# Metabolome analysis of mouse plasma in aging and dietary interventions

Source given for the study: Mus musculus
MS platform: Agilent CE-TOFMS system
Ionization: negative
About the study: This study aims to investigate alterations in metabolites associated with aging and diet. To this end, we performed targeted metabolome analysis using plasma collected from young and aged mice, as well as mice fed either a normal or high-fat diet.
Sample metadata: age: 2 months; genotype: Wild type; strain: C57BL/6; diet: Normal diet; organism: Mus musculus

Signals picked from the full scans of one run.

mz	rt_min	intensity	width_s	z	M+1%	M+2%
59.307	18.35	4.2e4	5	-	-	-
119.242	18.35	4.1e4	7	-	-	-
119.301	18.38	3.0e4	3	-	-	-
119.326	18.38	2.9e4	3	-	-	-
59.478	18.38	2.2e4	6	-	-	-
59.392	18.39	3.4e4	41	-	-	-
119.313	18.43	3.0e4	5	-	-	-
105.021	18.48	3.6e4	17	-	-	-
119.199	18.49	5.4e4	10	-	-	-
119.236	18.51	4.1e4	10	-	-	-
59.280	18.63	5.1e4	7	-	-	-
59.307	18.63	4.3e4	7	-	-	-
105.018	18.66	3.6e4	11	-	-	-
119.199	18.69	5.5e4	3	-	-	-
59.231	18.70	6.4e4	6	-	-	-
119.326	18.72	3.0e4	17	-	-	-
119.452	18.72	2.2e4	7	-	-	-
119.204	18.81	5.5e4	14	-	-	-
119.242	18.81	4.2e4	14	-	-	-
59.455	18.81	2.5e4	11	-	-	-
59.231	18.82	6.3e4	5	-	-	-
105.018	18.87	3.6e4	9	-	-	-
59.280	18.90	5.1e4	9	-	-	-
119.440	18.91	2.2e4	38	-	-	-
59.222	19.00	6.4e4	84	-	-	-
119.199	19.05	5.5e4	30	-	-	-
119.301	19.05	3.1e4	11	-	-	-
59.293	19.06	5.2e4	5	-	-	-
59.231	19.08	6.3e4	8	-	-	-
59.500	19.10	2.2e4	4	-	-	-
119.236	19.11	4.1e4	30	-	-	-
119.326	19.12	2.9e4	11	-	-	-
119.313	19.16	3.1e4	29	-	-	-
59.280	19.18	5.1e4	17	-	-	-
59.455	19.22	2.9e4	5	-	-	-
105.021	19.28	3.6e4	29	-	-	-
119.204	19.30	5.5e4	5	-	-	-
59.392	19.33	3.1e4	12	-	-	-
59.280	19.43	5.1e4	3	-	-	-
119.204	19.44	5.4e4	5	-	-	-
